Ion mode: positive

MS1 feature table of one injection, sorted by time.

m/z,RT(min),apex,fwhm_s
280.098,4.01,7.3e3,3
786.598,4.02,8.8e3,24
274.965,4.02,3.1e3,30
788.617,4.02,2.7e3,17
232.138,4.02,2.5e3,3
245.917,4.03,2.5e3,2
229.139,4.04,2.6e3,25
282.903,4.04,4.5e3,5
236.999,4.04,3.5e3,16
942.368,4.05,3.5e3,3
414.336,4.05,2.0e4,3
750.536,4.05,2.7e3,6
257.975,4.06,6.8e3,6
282.907,4.06,4.5e3,7
282.903,4.08,4.2e3,2
703.578,4.10,3.4e3,5
768.556,4.10,2.5e3,4
245.917,4.10,2.5e3,5
373.200,4.12,6.3e3,3
759.572,4.12,4.0e3,16
950.367,4.12,3.0e3,3
395.179,4.12,2.5e3,2
296.117,4.13,4.2e3,3
299.110,4.13,7.3e3,3
804.576,4.14,3.1e3,2
808.580,4.14,4.5e3,5
788.621,4.14,2.7e3,9
990.878,4.15,6.9e3,2
780.553,4.15,4.7e3,7
752.558,4.15,4.4e3,24
810.596,4.15,4.1e3,14
935.888,4.15,3.3e3,2
783.581,4.15,2.9e3,3
988.943,4.15,1.0e4,3
989.823,4.15,5.2e3,3
992.238,4.15,4.1e3,3
987.938,4.15,3.1e3,2
983.924,4.15,2.9e3,3
988.593,4.16,1.7e4,5
988.832,4.16,1.3e4,3
782.566,4.16,7.7e3,5
990.001,4.16,5.9e3,3
993.175,4.16,5.1e3,3
994.701,4.16,2.5e3,6
990.998,4.16,6.7e3,3
990.823,4.16,6.3e3,2
935.054,4.16,2.7e3,3
988.763,4.17,1.6e4,4
933.616,4.17,6.8e3,3
375.234,4.17,2.6e3,3
219.899,4.17,3.2e3,3
787.608,4.17,3.0e3,7
990.767,4.18,4.8e3,5
768.557,4.18,3.1e3,10
218.974,4.19,2.8e3,4
934.005,4.20,3.8e3,2
213.145,4.20,3.5e3,3
237.002,4.20,2.8e3,2
471.183,4.21,1.5e4,3
282.907,4.21,4.2e3,2
357.137,4.22,4.1e3,4
916.100,4.22,2.8e3,3
261.110,4.23,6.5e3,3
219.896,4.23,3.7e3,12
703.573,4.23,3.5e3,10
144.982,4.23,2.5e3,5
226.178,4.23,2.5e3,3
257.975,4.24,6.2e3,4
886.318,4.24,2.5e3,3
307.181,4.25,6.9e3,3
274.968,4.25,2.8e3,3
257.979,4.26,6.3e3,7
314.135,4.26,5.7e3,3
147.040,4.26,2.8e3,2
290.074,4.27,9.2e3,4
356.076,4.27,2.7e3,3
851.703,4.27,1.2e4,3
851.865,4.27,1.2e4,2
786.583,4.27,5.3e3,4
929.127,4.28,1.4e4,5
929.312,4.28,1.2e4,6
786.341,4.28,6.8e3,3
439.162,4.28,4.5e3,3
470.136,4.28,2.9e3,3
472.134,4.28,2.8e3,2
852.032,4.28,6.0e3,3
292.073,4.29,4.0e3,3
202.216,4.29,8.0e3,3
852.205,4.29,3.0e3,6
398.341,4.30,2.0e4,3
219.896,4.30,4.0e3,3
703.567,4.31,2.9e3,2
282.903,4.34,4.2e3,4
219.899,4.34,3.7e3,4
245.914,4.34,2.7e3,4
199.184,4.35,8.4e3,3
262.236,4.35,6.0e3,3
257.979,4.36,5.8e3,1
147.035,4.38,2.7e3,13
412.321,4.38,3.2e3,3
245.135,4.39,8.3e3,3
163.074,4.39,4.4e3,3
226.215,4.39,3.8e3,3
786.594,4.39,3.7e3,4
244.229,4.40,3.7e3,3
323.081,4.40,2.8e3,3
229.139,4.41,2.9e3,20
929.135,4.42,3.4e3,8
257.979,4.43,6.2e3,4
210.187,4.43,3.1e3,3
761.583,4.43,3.0e3,8
187.055,4.45,3.4e3,39
236.999,4.45,3.4e3,40
274.968,4.45,2.9e3,3
219.899,4.46,4.1e3,3
239.966,4.46,1.3e4,120
257.975,4.47,5.6e3,8
245.914,4.48,2.7e3,8
901.959,4.48,3.8e3,4
901.589,4.48,3.4e3,2
282.907,4.49,4.7e3,8
901.706,4.49,5.0e3,3
901.835,4.49,4.6e3,4
219.896,4.51,4.3e3,11
316.055,4.51,1.2e4,1
318.876,4.51,1.0e4,1
231.907,4.51,8.0e3,17
280.099,4.51,7.8e3,1
100.113,4.51,5.4e3,2
229.143,4.51,3.5e3,3
703.573,4.52,2.5e3,15
927.345,4.53,1.1e4,3
927.216,4.53,1.0e4,4
927.469,4.53,1.0e4,4
927.094,4.53,8.0e3,4
257.979,4.53,5.7e3,4
927.720,4.53,5.0e3,4
282.903,4.53,4.9e3,14
926.960,4.53,4.6e3,3
927.845,4.53,3.2e3,3
353.147,4.53,2.7e3,3
824.415,4.53,2.5e3,4
181.121,4.54,3.2e3,3
272.933,4.55,1.0e4,12
557.219,4.56,3.2e3,3
229.139,4.56,2.6e3,5
204.889,4.56,2.5e3,52
167.551,4.58,2.9e3,6
257.975,4.58,5.4e3,3
938.297,4.59,3.1e3,4
219.899,4.60,4.3e3,6
265.190,4.60,3.9e3,3
245.917,4.60,2.6e3,3
287.173,4.60,1.0e4,3
171.993,4.60,4.1e3,314
338.179,4.61,3.1e3,3
703.573,4.61,2.5e3,15
70.013,4.62,3.2e3,92
367.136,4.62,8.8e3,3
250.177,4.64,1.6e4,7
229.142,4.65,2.6e3,4
260.922,4.66,3.0e3,3
282.907,4.67,4.7e3,14
603.533,4.67,2.7e3,16
279.092,4.67,1.1e4,178
257.975,4.67,5.6e3,5
301.075,4.67,4.0e3,135
126.989,4.68,5.2e3,135
362.194,4.68,4.9e3,3
271.184,4.69,9.3e3,3
271.188,4.70,9.1e3,3
147.037,4.70,2.6e3,3
229.139,4.70,2.7e3,11
215.092,4.71,5.2e3,108
219.896,4.71,4.5e3,14
260.925,4.71,3.5e3,48
344.212,4.71,4.3e3,3
247.176,4.71,3.7e3,3
259.124,4.72,2.6e3,3
782.564,4.73,2.7e3,11
308.125,4.73,5.0e3,3
270.168,4.73,2.7e3,3
147.035,4.75,3.0e3,72
278.027,4.75,2.5e3,79
761.586,4.75,3.6e3,30
231.910,4.78,6.3e3,5
260.166,4.78,9.3e3,6
359.290,4.78,6.9e3,3
260.169,4.79,8.6e3,6
272.933,4.81,1.1e4,10
256.954,4.81,4.3e3,138
219.899,4.83,4.5e3,5
353.156,4.83,3.9e3,3
260.925,4.83,3.5e3,72
215.924,4.84,2.7e3,4
249.918,4.84,3.0e3,19
257.979,4.85,5.4e3,10
137.987,4.85,2.6e3,164
309.130,4.86,8.7e3,3
261.110,4.86,3.5e3,38
365.275,4.86,3.4e3,3
282.903,4.87,5.0e3,13
217.104,4.87,2.5e3,3
215.921,4.88,2.6e3,5
350.142,4.89,2.9e3,2
245.914,4.89,2.8e3,5
229.139,4.89,2.7e3,2
272.936,4.90,1.0e4,2
257.975,4.90,5.3e3,3
256.263,4.90,3.4e3,3
171.138,4.91,3.3e3,3
229.142,4.92,2.6e3,3
215.924,4.93,2.7e3,4
288.291,4.94,9.6e3,4
318.299,4.94,3.7e3,3
169.976,4.95,2.9e3,56
274.965,4.95,2.8e3,4
344.218,4.96,4.3e3,3
282.907,4.97,4.7e3,3
247.894,4.98,2.7e3,6
358.227,4.98,3.1e3,3
245.917,4.98,2.7e3,3
149.023,4.98,2.5e3,2
288.291,4.99,1.3e4,3
245.080,4.99,5.8e3,3
219.896,4.99,4.3e3,24
385.304,4.99,7.7e3,4
185.115,5.00,4.7e3,8
176.971,5.01,3.5e3,112
88.954,5.01,1.9e4,1
318.878,5.01,1.1e4,1
101.950,5.01,8.5e3,2
231.907,5.01,7.7e3,45
280.099,5.01,7.1e3,2
100.112,5.01,4.4e3,1
216.950,5.01,3.8e3,156
184.003,5.02,1.3e4,249
272.936,5.02,1.1e4,9
158.961,5.02,9.8e3,171
90.526,5.02,6.4e3,175
167.548,5.02,3.8e3,105
249.918,5.02,2.6e3,6
703.573,5.02,2.5e3,23
216.089,5.02,2.5e3,6
759.576,5.02,2.5e3,8
274.968,5.02,2.7e3,4
169.976,5.03,2.9e3,51
254.249,5.03,8.1e3,4
236.999,5.03,3.1e3,10
257.975,5.04,5.3e3,9
752.558,5.05,2.9e3,46
282.903,5.05,4.7e3,6
260.238,5.06,2.7e3,4
274.965,5.07,2.6e3,8
129.979,5.09,3.7e3,220
443.231,5.10,6.5e3,3
245.914,5.10,2.8e3,18
535.205,5.11,1.2e4,3
318.106,5.11,7.9e3,4
244.261,5.11,4.5e3,3
254.249,5.16,2.0e4,3
217.104,5.16,2.5e3,3
214.252,5.17,1.1e4,3
348.989,5.17,4.6e3,4
350.987,5.17,4.4e3,4
348.214,5.17,4.1e3,4
327.007,5.17,2.7e3,4
251.000,5.17,2.5e3,4
274.185,5.17,3.8e3,2
329.002,5.18,3.0e3,4
249.918,5.18,2.7e3,4
419.240,5.19,3.8e3,3
229.139,5.19,2.6e3,4
379.216,5.19,5.2e3,3
208.943,5.19,4.6e3,160
520.344,5.20,2.5e3,3
247.891,5.20,2.5e3,25
288.291,5.20,4.2e3,3
274.273,5.20,2.8e3,15
249.915,5.20,2.6e3,3
112.978,5.21,1.3e4,254
256.299,5.21,6.2e3,3
217.104,5.21,2.9e3,2
154.004,5.21,3.3e3,122
703.572,5.21,2.9e3,15
229.942,5.22,2.6e3,8
228.267,5.22,4.8e3,4
165.046,5.22,3.8e3,68
237.002,5.23,2.9e3,3
215.092,5.24,5.3e3,208
272.933,5.27,1.1e4,20
236.999,5.27,3.2e3,14
238.216,5.28,4.6e3,3
847.057,5.28,4.0e3,4
846.844,5.28,3.1e3,3
839.462,5.29,6.9e3,3
847.046,5.29,3.6e3,4
839.665,5.29,6.6e3,3
839.256,5.29,5.5e3,3
839.861,5.29,4.4e3,3
846.851,5.29,3.0e3,3
840.068,5.29,2.7e3,3
839.267,5.30,5.3e3,3
847.251,5.30,3.1e3,3
847.449,5.30,2.5e3,3
215.921,5.32,2.5e3,5
174.127,5.32,1.7e4,3
369.350,5.32,4.6e3,21
320.256,5.33,5.0e3,3
298.273,5.33,1.2e4,3
209.190,5.33,4.3e3,5
168.023,5.33,3.5e3,159
324.235,5.35,1.5e4,3
168.026,5.35,3.7e3,15
242.282,5.35,2.9e3,5
249.918,5.35,2.7e3,3
73.532,5.36,3.8e3,137
177.956,5.36,2.5e3,4
603.535,5.37,3.2e3,36
257.975,5.38,4.9e3,13
274.968,5.38,2.4e3,4
282.903,5.38,5.1e3,16
215.924,5.38,2.5e3,3
149.081,5.39,2.8e3,37
242.285,5.39,2.7e3,5
272.936,5.39,1.0e4,2
245.914,5.40,2.8e3,3
249.915,5.40,2.5e3,3
453.170,5.41,7.1e3,6
286.272,5.41,5.7e3,4
437.193,5.41,2.0e4,4
415.211,5.41,6.1e3,4
627.533,5.41,4.8e3,128
514.315,5.41,4.1e3,3
603.534,5.42,3.6e3,11
217.104,5.43,2.9e3,10
229.139,5.43,2.7e3,6
362.173,5.44,4.5e3,3
268.261,5.44,9.5e3,4
325.139,5.45,1.3e4,3
159.076,5.45,1.1e4,3
307.128,5.45,1.1e4,3
482.323,5.45,8.4e3,3
521.217,5.45,7.3e3,3
459.633,5.45,6.5e3,2
538.209,5.45,3.0e3,3
475.443,5.45,2.9e3,3
177.955,5.45,2.5e3,5
230.122,5.45,4.1e3,2
443.273,5.45,2.8e3,4
381.202,5.45,2.5e3,3
301.132,5.47,3.0e3,1
759.571,5.47,2.5e3,28
337.233,5.49,4.6e3,6
293.210,5.49,9.2e3,4
468.308,5.50,1.2e4,3
293.207,5.50,7.9e3,6
395.326,5.50,5.2e3,4
226.145,5.50,3.6e3,3
257.975,5.50,4.7e3,4
311.147,5.51,2.7e3,3
88.953,5.51,2.1e4,2
318.877,5.51,1.1e4,1
188.918,5.51,1.1e4,2
345.884,5.51,8.9e3,2
229.142,5.51,3.1e3,10
539.209,5.52,1.2e4,4
457.230,5.52,6.5e3,3
300.289,5.54,7.2e3,4
531.265,5.54,4.7e3,3
272.200,5.55,1.2e4,3
258.281,5.55,5.3e3,3
256.168,5.55,4.5e3,3
272.933,5.56,9.8e3,10
478.326,5.56,2.6e3,7
239.969,5.57,1.1e4,2
274.965,5.58,2.5e3,17
282.903,5.58,4.7e3,24
249.918,5.59,2.8e3,3
426.262,5.60,7.5e3,3
455.384,5.60,1.3e4,3
217.107,5.61,3.1e3,4
382.316,5.61,9.5e3,3
312.289,5.61,8.4e3,3
175.133,5.62,5.9e3,3
375.212,5.62,2.9e3,4
490.290,5.62,1.2e4,3
346.310,5.62,9.4e3,3
552.261,5.62,9.3e3,3
262.637,5.62,5.1e3,3
257.979,5.62,4.5e3,14
569.249,5.62,3.3e3,3
321.131,5.63,5.9e3,4
185.115,5.63,4.9e3,59
295.608,5.63,4.7e3,3
149.060,5.63,3.7e3,2
229.142,5.63,2.8e3,3
263.201,5.64,6.8e3,3
263.198,5.64,7.2e3,4
437.195,5.64,3.4e3,13
